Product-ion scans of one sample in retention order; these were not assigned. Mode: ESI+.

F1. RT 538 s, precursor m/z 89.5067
55.9346 37
56.9651 100
72.9372 22

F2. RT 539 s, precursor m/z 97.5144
55.9347 12
56.9651 100
72.9372 11

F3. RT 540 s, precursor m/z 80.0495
53.0026 55
53.8485 5
56.9651 100
57.7368 5
80.0496 13

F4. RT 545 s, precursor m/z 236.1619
55.9348 9
56.9651 100
67.0548 4
73.9914 8
116.9868 4
213.9230 6
231.9957 30
236.1619 27

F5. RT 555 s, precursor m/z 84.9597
53.0025 8
56.9651 100
63.9595 4
71.9521 10
84.9597 11

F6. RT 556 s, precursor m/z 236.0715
55.9347 8
56.9651 100
73.9913 5
81.0700 4
196.1702 8
231.9953 22
236.0706 9

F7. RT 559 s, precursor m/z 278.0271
56.9651 100
73.9913 10
231.9948 43
250.0057 46
255.0110 11

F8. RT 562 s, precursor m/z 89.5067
55.9348 36
56.9651 100
72.9372 20

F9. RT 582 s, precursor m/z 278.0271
56.9651 100
73.9916 4
231.9953 40
236.0722 7
250.0057 39
255.0108 9

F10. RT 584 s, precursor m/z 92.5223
51.0234 4
52.0186 100
53.0219 5
56.9651 8
58.9610 5
59.9305 92
60.9580 46
61.9281 23
62.9293 38

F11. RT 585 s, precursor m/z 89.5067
55.9348 46
56.9651 100
57.9351 19
72.9372 26

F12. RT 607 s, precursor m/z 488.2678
50.0390 4
56.9651 100
146.8742 5
151.9270 5
158.7975 5
225.7403 6
249.2831 5
361.8512 5
488.2697 50

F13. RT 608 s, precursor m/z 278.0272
51.0233 13
56.9651 100
73.9915 4
219.0571 11
231.9952 37
236.0714 5
250.0055 40

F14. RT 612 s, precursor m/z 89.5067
55.9347 27
56.9651 100
57.9351 10
72.9372 19

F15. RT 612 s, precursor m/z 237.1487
55.0545 5
55.9347 7
56.9651 100
73.9915 5
135.0804 5
196.1694 21
231.9947 29
237.1485 11

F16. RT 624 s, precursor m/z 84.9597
53.0026 7
56.0499 5
56.9651 100
63.0401 4
71.9521 11
84.9596 11

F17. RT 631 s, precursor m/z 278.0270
56.9651 100
73.9913 9
231.9951 47
236.0710 5
250.0053 44
255.0121 8

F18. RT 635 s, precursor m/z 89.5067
55.9348 49
56.9651 100
57.9352 38
72.9372 33

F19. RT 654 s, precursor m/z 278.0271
56.9651 100
231.9951 40
236.0716 5
250.0059 39
255.0104 7
273.0224 4

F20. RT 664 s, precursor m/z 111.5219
51.5567 5
53.6392 6
57.9352 100
59.8274 9
59.9306 60
69.0400 7
70.6639 6

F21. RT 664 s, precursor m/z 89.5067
55.9347 65
56.9651 100
57.9351 47
71.9405 7
72.9372 34

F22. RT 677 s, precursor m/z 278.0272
56.9652 100
73.9913 5
91.9223 4
231.9956 38
250.0059 41
255.0115 8

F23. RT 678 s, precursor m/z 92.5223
52.0186 84
59.9305 100
60.9309 7
60.9580 22
61.9280 26
62.9292 17

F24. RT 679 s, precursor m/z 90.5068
55.9347 21
56.9651 100
57.9351 41
59.9306 8
72.9372 8

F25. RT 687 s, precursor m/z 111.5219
57.9351 100
59.9305 54
70.9256 5
91.9208 16
91.9259 11

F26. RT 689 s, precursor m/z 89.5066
54.9380 6
55.9347 51
56.9651 100
57.9351 60
72.9372 38

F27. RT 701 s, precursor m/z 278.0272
56.9651 100
73.9914 5
74.9754 5
231.9952 47
236.0717 10
250.0058 48
255.0112 11
273.0213 6

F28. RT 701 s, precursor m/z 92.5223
52.0186 61
58.9880 5
59.9305 100
60.9580 12
61.9280 9
62.9293 9

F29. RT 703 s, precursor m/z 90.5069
55.9347 6
56.9651 100
57.9352 54
59.9306 21
72.9372 9

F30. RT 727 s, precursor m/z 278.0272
56.9651 100
73.9913 6
231.9953 45
236.0724 15
250.0056 40
255.0122 6

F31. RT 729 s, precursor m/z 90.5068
55.9347 11
56.9651 100
57.9351 98
59.9305 34
72.9372 9
78.9807 5

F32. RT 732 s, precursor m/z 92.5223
52.0186 68
59.9306 100
60.9307 8
60.9580 10
61.9282 17
62.9293 10
65.0263 5
74.0560 4

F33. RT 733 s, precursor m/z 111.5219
51.2895 5
57.9351 100
59.1473 4
59.9306 49
70.1211 5
72.7956 6
78.3088 5
89.7987 5

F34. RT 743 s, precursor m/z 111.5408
57.9351 100
59.9304 39
64.6090 5
68.3968 4
81.0041 5
106.2419 6

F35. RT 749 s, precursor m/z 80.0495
53.0026 100
55.0182 10
56.9651 14
63.9980 8
66.9027 5
75.0792 6
80.0494 73

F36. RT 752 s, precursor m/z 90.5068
55.9348 9
56.9651 100
57.9352 78
59.9306 20

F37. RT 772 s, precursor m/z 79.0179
52.0187 4
53.0026 100
53.9978 5
54.0576 4
55.0181 9
56.7098 5
56.9651 23
60.4082 5
63.6567 5
63.9980 22
68.7616 5
79.0213 11

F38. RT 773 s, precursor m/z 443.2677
56.9651 100
71.9520 11
149.0119 4
323.2245 9
341.2362 33
342.2398 6
359.2470 14
443.2680 33

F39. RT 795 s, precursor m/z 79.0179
50.2221 5
53.0026 100
53.9977 8
54.2098 5
54.2616 7
55.0182 7
56.9651 11
57.9354 7
63.9979 12
79.0214 14

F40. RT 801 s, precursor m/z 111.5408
57.9351 100
59.9305 43
74.9376 4

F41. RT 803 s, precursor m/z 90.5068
55.9347 8
56.9651 59
57.9351 100
59.9306 31
72.9374 5

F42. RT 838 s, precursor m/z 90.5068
55.9347 4
56.9651 31
57.9352 100
59.9306 35

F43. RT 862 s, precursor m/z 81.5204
53.0026 12
53.9978 5
54.0342 54
56.9651 100

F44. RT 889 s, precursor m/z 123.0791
56.9651 100
82.0526 71
88.0232 5
95.0495 4

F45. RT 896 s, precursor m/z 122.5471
50.0155 10
56.9652 58
66.8890 6
82.0527 100
95.0490 7

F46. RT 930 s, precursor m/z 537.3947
76.8861 5
91.9248 16
202.0226 5
323.9485 7
495.2616 6
527.3857 6
537.3950 100

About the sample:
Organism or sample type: Homo sapiens
Instrument: Q Exactive
Study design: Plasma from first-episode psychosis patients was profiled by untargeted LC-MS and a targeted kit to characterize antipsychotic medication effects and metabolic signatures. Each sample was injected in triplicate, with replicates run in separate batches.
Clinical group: first episode psychosis
Material: plasma
Dataset: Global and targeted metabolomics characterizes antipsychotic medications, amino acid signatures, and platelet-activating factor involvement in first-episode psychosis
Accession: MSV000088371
